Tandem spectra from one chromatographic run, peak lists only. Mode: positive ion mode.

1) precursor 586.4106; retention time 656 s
Very strong (over 50%):
313.1781,295.1693
Strong (20 to 50%):
586.4087,267.1735
Medium (5 to 20%):
314.1820,296.1703,285.1832,283.1669,277.1593,268.1754,257.1173,253.1195,249.1608,237.1247,227.1066,225.1272,221.1915,211.1139,207.1170,197.1316,175.0735,171.1180

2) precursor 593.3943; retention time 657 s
Very strong (over 50%):
591.3572,353.1721,313.1789
Strong (20 to 50%):
397.3813,395.1842,354.1781,295.1667
Medium (5 to 20%):
515.2772,315.3045,311.1567,296.1617,285.1842,279.1745,277.1508,267.1786,251.1504,249.1690,211.1133,207.1275,191.1068,177.1606,173.0538

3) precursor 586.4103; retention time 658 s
Very strong (over 50%):
313.1780,295.1691
Strong (20 to 50%):
586.4084,267.1752,227.1024
Medium (5 to 20%):
314.1823,313.2241,296.1729,285.1831,283.1648,277.1569,265.1581,255.1391,253.1225,237.1289,225.1259,221.1875,213.0889,211.1124,199.1123,175.0824,171.1146

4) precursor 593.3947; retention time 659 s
Very strong (over 50%):
313.1774,295.1693
Strong (20 to 50%):
593.3880,535.4162,397.3851,314.1835,297.1875
Medium (5 to 20%):
591.3493,515.2896,423.2872,353.1778,311.1586,293.1506,277.1559,267.1771,251.1733,251.1464,250.1739,225.1331,221.1291,147.0798,125.0901

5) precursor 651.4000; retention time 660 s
Very strong (over 50%):
585.4066
Strong (20 to 50%):
611.4232,313.1808,249.1650,221.1372,107.0464,88.0765
Medium (5 to 20%):
558.3236,471.3730,392.2739,334.1760,308.6664,262.1898,237.1291,231.1731,201.1260,165.0887,159.1208,149.8852,149.1317,113.1033,105.0652

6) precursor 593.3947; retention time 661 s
Very strong (over 50%):
313.1805
Strong (20 to 50%):
397.3867,295.1684,251.1387
Medium (5 to 20%):
593.3895,535.4310,535.4012,515.2964,314.1891,297.1774,296.1707,293.1578,269.1893,268.1783,267.1704,252.1419,239.1416,207.1157,203.1757,203.1444,107.0840,83.0504

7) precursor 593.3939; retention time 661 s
Very strong (over 50%):
313.1775,295.1657
Strong (20 to 50%):
515.3018,397.3819,314.1809,251.1393
Medium (5 to 20%):
591.3283,535.4057,515.2546,423.2849,353.1693,315.3148,315.1802,297.1851,296.1680,293.1532,285.1784,277.1558,173.0985,133.0635,131.0884,125.0932

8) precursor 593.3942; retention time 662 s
Very strong (over 50%):
397.3824,313.1801
Strong (20 to 50%):
515.2940,398.3817,314.1819,295.1723,279.1801,251.1385
Medium (5 to 20%):
535.4062,373.1994,353.1711,316.3061,315.3081,293.1504,267.1715,253.1111,237.1198,208.1184,202.1275,201.1253,185.0985,83.0491

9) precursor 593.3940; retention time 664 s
Very strong (over 50%):
397.3798,313.1784
Strong (20 to 50%):
593.3925,515.3055,335.1564,297.1976,269.1842,267.1735,223.1506,83.0470
Medium (5 to 20%):
398.3796,353.1661,295.1732,279.1726,255.1333,229.1270,207.1202,181.1001,177.1646,147.1058,133.0643,107.0841

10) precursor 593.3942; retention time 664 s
Very strong (over 50%):
397.3806,313.1761
Strong (20 to 50%):
380.1677,379.1682,315.3047,297.1808,279.1714,267.1714
Medium (5 to 20%):
591.3588,515.2642,297.2216,295.1715,269.1905,261.1604,251.1784,237.1259,203.1427,189.1620,177.0927,175.1431,175.1112,111.1161

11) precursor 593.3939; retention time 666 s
Very strong (over 50%):
591.3476,397.3784
Strong (20 to 50%):
380.1655,313.1805,295.1723,279.1692,277.1644,177.1601,121.1008
Medium (5 to 20%):
463.3320,361.1594,353.1777,314.1794,297.1826,296.1661,247.1432,237.1260,223.1064,203.1808,179.0818,95.0849,83.0504

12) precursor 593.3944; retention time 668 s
Very strong (over 50%):
313.1756
Strong (20 to 50%):
591.3571,515.2922,397.3823,379.1639,353.1696,314.1800,295.1717
Medium (5 to 20%):
395.3732,380.1813,354.1707,297.1808,296.1745,267.1735,253.1241,251.1442,249.1643,209.0925,207.1263,203.1443,173.1293,123.0813

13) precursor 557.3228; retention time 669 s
Very strong (over 50%):
557.3188,337.1760
Strong (20 to 50%):
338.1790,313.1781
Medium (5 to 20%):
337.2236,243.1353,157.0635
Weak (up to 5%):
339.1809,337.2361,295.1662,269.1889

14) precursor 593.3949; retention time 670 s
Very strong (over 50%):
313.1772
Strong (20 to 50%):
515.2960,397.3754,353.1713,314.1839,295.1674,267.1741,251.1442
Medium (5 to 20%):
591.3614,354.1717,313.2284,277.1576,253.1196,237.1290,225.1281,207.1129,189.1263,177.1644,173.0970,171.0838,123.0826,107.0838

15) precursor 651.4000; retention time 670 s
Very strong (over 50%):
611.4280
Strong (20 to 50%):
465.3753,353.1717,313.1840,295.1683
Medium (5 to 20%):
612.4460,591.3675,582.3810,565.3589,441.8835,423.1277,398.4443,283.1771,237.1261,206.0073,203.1073,179.0633,175.1559,125.0926,115.0397,103.8786,103.0940

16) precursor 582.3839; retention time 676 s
Very strong (over 50%):
353.1708
Strong (20 to 50%):
582.3815
Medium (5 to 20%):
354.1739,313.1797,173.0565
Weak (up to 5%):
355.1786

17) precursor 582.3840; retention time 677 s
Very strong (over 50%):
353.1706
Strong (20 to 50%):
582.3808
Medium (5 to 20%):
354.1732,173.0570
Weak (up to 5%):
355.1782,313.1802

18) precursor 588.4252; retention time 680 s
Very strong (over 50%):
313.1781,295.1678
Strong (20 to 50%):
267.1726,231.1008
Medium (5 to 20%):
314.1810,296.1737,285.1839,283.1687,277.1587,265.1569,255.1411,249.1638,239.1800,237.1250,227.1052,225.1245,211.1084,207.1167,199.1103,185.0961,175.0757,171.0811

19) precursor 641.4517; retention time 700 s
Very strong (over 50%):
641.4470,314.1839,313.1778
Strong (20 to 50%):
599.4257,568.4283,339.1742,338.1823,295.1754,278.1765,267.1815,241.1086,173.0548,171.1014,159.0906,123.1134,89.0597,88.0783
Medium (5 to 20%):
434.2896,396.1784,340.2244,157.0685,145.0547

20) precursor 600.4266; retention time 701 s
Very strong (over 50%):
313.1780,295.1683,267.1738
Strong (20 to 50%):
277.1583
Medium (5 to 20%):
314.1823,296.1718,285.1833,283.1685,268.1768,257.1175,255.1365,249.1631,239.1067,237.1271,235.2045,231.1018,227.1055,225.1270,211.1114,199.1120,175.0750,171.1170

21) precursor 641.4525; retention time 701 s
Very strong (over 50%):
314.1859,313.1780
Strong (20 to 50%):
641.4594,295.1696,241.1097
Medium (5 to 20%):
600.4402,599.4251,566.3626,510.3025,451.2965,395.1796,353.2199,339.1772,338.1768,321.1910,277.1649,271.1297,267.1699,235.2029,185.0943,133.0986,83.0196

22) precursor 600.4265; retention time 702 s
Very strong (over 50%):
313.1780,295.1682,267.1738
Strong (20 to 50%):
296.1696,277.1570,227.1061
Medium (5 to 20%):
314.1807,285.1843,283.1691,265.1571,257.1162,255.1368,253.1221,249.1626,239.1060,237.1269,235.2042,231.1012,225.1265,211.1124,199.1112,175.0750

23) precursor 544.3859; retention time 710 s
Very strong (over 50%):
185.0807
Strong (20 to 50%):
355.2096,281.1379,245.1012,225.0750
Medium (5 to 20%):
483.3849,482.3799,469.3501,467.3332,357.2256,299.1464,297.2058,226.0795,207.0662,186.0831,183.0653,167.0720,139.0742
Weak (up to 5%):
282.1397,263.1283,227.0902,203.0897

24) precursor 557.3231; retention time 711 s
Very strong (over 50%):
557.3224,337.1761
Strong (20 to 50%):
338.1770,313.1799
Medium (5 to 20%):
555.3647,314.1848,295.1680,243.1391,197.0818
Weak (up to 5%):
355.1812,331.1880,319.1653,296.1677,277.1543,267.1733,251.1438,225.1280,211.1113,209.0946,173.0957,169.1002,135.0797

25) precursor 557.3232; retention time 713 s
Very strong (over 50%):
557.3179,337.1758
Strong (20 to 50%):
555.3638,338.1805,313.1777
Medium (5 to 20%):
314.1806,295.1675,277.1595,267.1770,243.1321,197.0822
Weak (up to 5%):
339.1875,296.1694,253.1280,251.1408,225.1239,207.1738,161.0893

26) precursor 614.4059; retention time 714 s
Very strong (over 50%):
313.1790
Strong (20 to 50%):
314.1818,295.1685
Medium (5 to 20%):
277.1568,267.1754
Weak (up to 5%):
296.1741,285.1842,253.1203,225.1275

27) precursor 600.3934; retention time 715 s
Very strong (over 50%):
313.1793
Strong (20 to 50%):
314.1829,295.1692
Medium (5 to 20%):
296.1718,267.1741
Weak (up to 5%):
355.1884,285.1826,277.1588,253.1216,227.1067,225.1263,211.1102,193.1593

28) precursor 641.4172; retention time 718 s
Very strong (over 50%):
599.4241
Strong (20 to 50%):
600.4281,295.1660
Medium (5 to 20%):
601.4231,313.1826,277.1579,267.1757
Weak (up to 5%):
600.5200,599.5048,296.1699,253.1211,237.1276,225.1258,201.1239,131.1081,95.0849,89.0570

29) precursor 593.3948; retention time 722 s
Very strong (over 50%):
397.3818
Strong (20 to 50%):
398.3860
Medium (5 to 20%):
279.1740,175.1478,161.1321,147.1169
Weak (up to 5%):
379.1670,315.3023,261.2563,243.2121,203.1770,203.1441,180.0870,149.1298,135.1169,97.1001

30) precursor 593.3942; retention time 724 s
Very strong (over 50%):
397.3805
Strong (20 to 50%):
398.3856,279.1732
Medium (5 to 20%):
379.1752,353.1825,313.1781,297.1847,251.1761,203.1450,161.1351,147.1148,137.1318,133.0670
Weak (up to 5%):
591.3691,315.3014,269.1878,267.1755,237.1246,203.1799,177.1637,145.1018,123.1173

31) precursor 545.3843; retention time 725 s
Very strong (over 50%):
243.0847,183.0649
Strong (20 to 50%):
545.3796,313.1789,295.1701
Medium (5 to 20%):
467.3332,355.2100,314.1841,311.1489,281.1370,267.1755,251.1430,249.1597,244.0907,225.1319,225.0784,207.1173,201.0746,197.0962,185.0766,184.0657,165.0547

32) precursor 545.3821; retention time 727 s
Very strong (over 50%):
243.0856,183.0643
Medium (5 to 20%):
545.3755,467.3395,355.2088,343.1733,313.1809,311.1490,295.1716,281.1409,251.1466,244.0870,225.0759,201.0740,184.0686,165.0543,137.0604
Weak (up to 5%):
357.2215,297.2055,269.1064,265.1387,185.0809

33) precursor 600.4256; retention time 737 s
Very strong (over 50%):
313.1789
Medium (5 to 20%):
314.1821,295.1682,267.1727
Weak (up to 5%):
296.1711,285.1817,225.1256

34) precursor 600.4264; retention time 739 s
Very strong (over 50%):
313.1795
Strong (20 to 50%):
314.1828
Medium (5 to 20%):
295.1678,267.1749
Weak (up to 5%):
296.1710,225.1295

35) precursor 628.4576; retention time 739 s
Very strong (over 50%):
313.1787,295.1685,266.1378
Strong (20 to 50%):
308.1465,296.1715,267.1730
Medium (5 to 20%):
326.1585,314.1826,285.1834,277.1595,268.1757,267.1431,249.1606,239.1034,237.1269,231.1004,227.1033,225.1281,211.1105,199.1107,175.0739,159.0801

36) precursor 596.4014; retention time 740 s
Very strong (over 50%):
353.1708
Strong (20 to 50%):
596.3981,354.1733
Medium (5 to 20%):
397.3815,173.0568
Weak (up to 5%):
398.3882,335.1601

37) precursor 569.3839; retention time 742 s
Very strong (over 50%):
569.3798,313.1787,295.1678
Strong (20 to 50%):
438.2829,251.1423,249.1624,221.1898
Medium (5 to 20%):
494.3417,439.2857,314.1821,296.1734,285.1817,277.1590,267.1704,225.1279,223.1151,211.1111,207.1169,200.1250,197.0923,193.0869,159.0806

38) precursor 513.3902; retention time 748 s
Very strong (over 50%):
253.1087
Strong (20 to 50%):
235.0966
Medium (5 to 20%):
513.3941,495.3661,439.3541,437.3646,427.3290,383.2407,360.3226,321.3210,283.1702,254.1086,219.1745,176.0656,175.0539,173.1618,167.0689,153.1001,145.0259,137.1587,123.1148,108.9848

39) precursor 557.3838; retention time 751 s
Very strong (over 50%):
236.1275,197.0806
Strong (20 to 50%):
366.2611,313.1795,257.1003,254.1377
Medium (5 to 20%):
557.3763,369.2255,367.2666,314.1823,295.1685,267.1734,255.1406,239.0917,237.1310,215.0922,208.1333,198.0849,181.1205,179.0701
Weak (up to 5%):
277.1591,251.1418

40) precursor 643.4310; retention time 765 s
Very strong (over 50%):
281.1357
Strong (20 to 50%):
283.1177
Medium (5 to 20%):
568.4144,453.2766,393.2631,353.1205,341.1595,340.1739,322.1612,320.1462,282.1437,281.1828,280.1543,235.1430,223.0974
Weak (up to 5%):
339.1610,298.1655,284.1596,245.1191,241.1091,88.0736

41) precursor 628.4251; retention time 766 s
Very strong (over 50%):
313.1786
Strong (20 to 50%):
314.1829,295.1666
Medium (5 to 20%):
568.4149,296.1750,277.1579,267.1736
Weak (up to 5%):
569.4294,315.1909,313.2283,309.1332,285.1837,284.1504,225.1268,211.1140,207.1155

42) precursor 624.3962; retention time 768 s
Very strong (over 50%):
624.3932,395.1799
Strong (20 to 50%):
396.1836
Medium (5 to 20%):
563.3707,335.1620,313.1817,295.1685,88.0752
Weak (up to 5%):
397.1869,395.2371,377.1636,345.1794,335.1950,317.1479,267.1742

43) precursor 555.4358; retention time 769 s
Very strong (over 50%):
254.1387
Strong (20 to 50%):
236.1284
Medium (5 to 20%):
366.2607,255.1415,252.1222,234.1125

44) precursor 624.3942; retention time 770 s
Very strong (over 50%):
624.3925,395.1818
Medium (5 to 20%):
396.1856,335.1613,313.1780,295.1674,88.0747
Weak (up to 5%):
622.0275,397.1826,357.1835,267.1706

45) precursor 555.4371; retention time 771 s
Very strong (over 50%):
254.1386
Strong (20 to 50%):
236.1278
Medium (5 to 20%):
366.2632,255.1413
Weak (up to 5%):
252.1230,234.1127,190.1216

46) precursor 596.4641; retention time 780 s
Very strong (over 50%):
594.3826,397.3781,354.1739,353.1710
Strong (20 to 50%):
557.4248,398.3826,313.1789,295.1644
Medium (5 to 20%):
596.4655,537.2401,368.2462,356.1775,355.1811,336.1678,315.3025,256.1172,238.1075,203.1768,177.1610,177.0561,109.1000,95.0859

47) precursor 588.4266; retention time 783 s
Very strong (over 50%):
313.1783
Strong (20 to 50%):
314.1809
Medium (5 to 20%):
295.1678,267.1734
Weak (up to 5%):
253.1219,225.1290

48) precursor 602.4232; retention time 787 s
Very strong (over 50%):
357.1852,295.1677
Strong (20 to 50%):
358.1879,356.1870,313.1797,296.1705,267.1747
Medium (5 to 20%):
359.1821,357.2353,339.1744,329.1927,314.1801,311.1798,277.1583,268.1796,253.1211,249.1644,239.1808,225.1265,207.1174,197.1329,179.0860

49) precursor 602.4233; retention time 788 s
Very strong (over 50%):
357.1848,295.1682
Strong (20 to 50%):
356.1893,313.1799,267.1742
Medium (5 to 20%):
359.1832,358.1899,339.1746,329.1921,314.1826,296.1693,277.1584,268.1765,253.1204,249.1646,239.1795,225.1257,207.1174,197.1335,183.1170,179.0880,161.0586

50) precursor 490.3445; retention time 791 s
Very strong (over 50%):
473.3159
Strong (20 to 50%):
474.3201
Medium (5 to 20%):
475.3171,417.2501
Weak (up to 5%):
475.4023,418.2514,393.3468

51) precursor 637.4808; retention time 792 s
Very strong (over 50%):
335.1955,317.1861
Strong (20 to 50%):
577.4572,336.2000
Medium (5 to 20%):
637.4771,581.3804,578.4620,466.3345,465.3288,448.3230,447.3205,423.2796,381.2769,377.2034,363.2601,353.2079,337.2011,318.1879,289.1906,278.1379,269.1493
Weak (up to 5%):
424.2855

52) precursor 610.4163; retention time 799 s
Very strong (over 50%):
353.1709
Strong (20 to 50%):
610.4126,354.1756
Medium (5 to 20%):
173.0583
Weak (up to 5%):
355.1764,313.1760

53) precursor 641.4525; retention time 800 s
Very strong (over 50%):
313.1760,295.1682,278.1378
Strong (20 to 50%):
579.4532,341.1619,314.1845,296.1519,281.1360,267.1722,260.1310
Medium (5 to 20%):
453.2806,408.2704,355.1902,338.1660,323.1620,279.1395,277.1698,263.1295,261.1426,214.1214,149.1344,88.0733

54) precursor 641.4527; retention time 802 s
Very strong (over 50%):
313.1778,281.1388,278.1372,260.1260
Strong (20 to 50%):
641.4501,322.1641,296.1546,295.1653,280.1556,263.1277,262.1416,232.1358,177.0519
Medium (5 to 20%):
341.1559,298.1619,282.1426,279.1366,253.1381,242.1142,195.0948,175.1461,116.8796

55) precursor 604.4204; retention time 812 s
Very strong (over 50%):
313.1790
Strong (20 to 50%):
314.1813,295.1678
Medium (5 to 20%):
296.1718,285.1837,267.1718
Weak (up to 5%):
353.1672,315.1866,277.1565,253.1219,225.1249,207.1154

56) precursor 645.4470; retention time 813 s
Very strong (over 50%):
643.4335,314.1820,313.1785
Strong (20 to 50%):
315.1909,296.1690,295.1659,281.1325
Medium (5 to 20%):
395.1751,297.1724,282.1411,278.1681,277.1621,268.1731,267.1794,264.1282,255.1345,253.1231,251.0980,239.1055,236.1292,217.0455,171.0833

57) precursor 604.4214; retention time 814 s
Very strong (over 50%):
313.1792
Strong (20 to 50%):
314.1818,295.1681
Medium (5 to 20%):
296.1718,277.1593,267.1725,225.1266
Weak (up to 5%):
285.1849,253.1210,249.1643,211.1104

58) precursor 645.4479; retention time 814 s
Very strong (over 50%):
314.1813,313.1789
Strong (20 to 50%):
645.4410,643.4307,296.1754,295.1667,281.1349,217.0414
Medium (5 to 20%):
587.3693,395.1741,315.1833,282.1338,278.1574,268.1703,267.1745,264.1323,263.1312,255.1311,252.1627,235.1329,211.1082,175.0689

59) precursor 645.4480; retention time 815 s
Very strong (over 50%):
314.1835,313.1797
Strong (20 to 50%):
643.4291,295.1653,268.1753
Medium (5 to 20%):
645.4385,404.2447,395.1772,335.1563,315.1864,296.1613,281.1339,253.1164,251.0914,229.1544,218.0444,217.0437,212.1183,209.1330,163.1110,145.0959,83.0811

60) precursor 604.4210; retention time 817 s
Very strong (over 50%):
313.1786
Strong (20 to 50%):
314.1830,295.1682
Medium (5 to 20%):
296.1727,267.1732
Weak (up to 5%):
285.1870,277.1565,253.1227,225.1261,211.1117,207.1178,171.0800

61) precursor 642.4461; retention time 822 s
Very strong (over 50%):
313.1792,281.1388
Strong (20 to 50%):
314.1824,299.1505,295.1698
Medium (5 to 20%):
453.2854,341.1590,296.1718,285.1807,282.1407,277.1593,267.1748,263.1260,236.1353,235.1334
Weak (up to 5%):
642.4478,393.2628,283.1411,255.1397,253.1192,239.1069,225.1273

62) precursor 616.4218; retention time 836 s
Very strong (over 50%):
313.1787
Strong (20 to 50%):
314.1804
Medium (5 to 20%):
296.1705,295.1675,267.1747
Weak (up to 5%):
355.1894,313.2252,285.1828,163.1112

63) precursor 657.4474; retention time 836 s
Very strong (over 50%):
578.4636,379.1641,358.1889,278.1482
Strong (20 to 50%):
657.4421,466.3341,380.1939,359.1773,357.1965,356.0875,339.8365,313.1626,295.1694,255.2035,240.1758,229.0769,173.1225,162.0958,149.1334,109.1001,109.0512,95.0828

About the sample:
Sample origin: Euphorbia weberbaueri
Instrument: Maxis II q-TOF
Preparation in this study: Plant extracts analysed on a Maxis II q-TOF with MS2 acquisition; solvent blanks and pooled QC injections interspersed.
Study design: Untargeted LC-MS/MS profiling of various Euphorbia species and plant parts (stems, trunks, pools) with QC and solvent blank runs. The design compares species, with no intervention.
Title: Various plant parts
Keywords: Euphorbia, LC-MS
Accession: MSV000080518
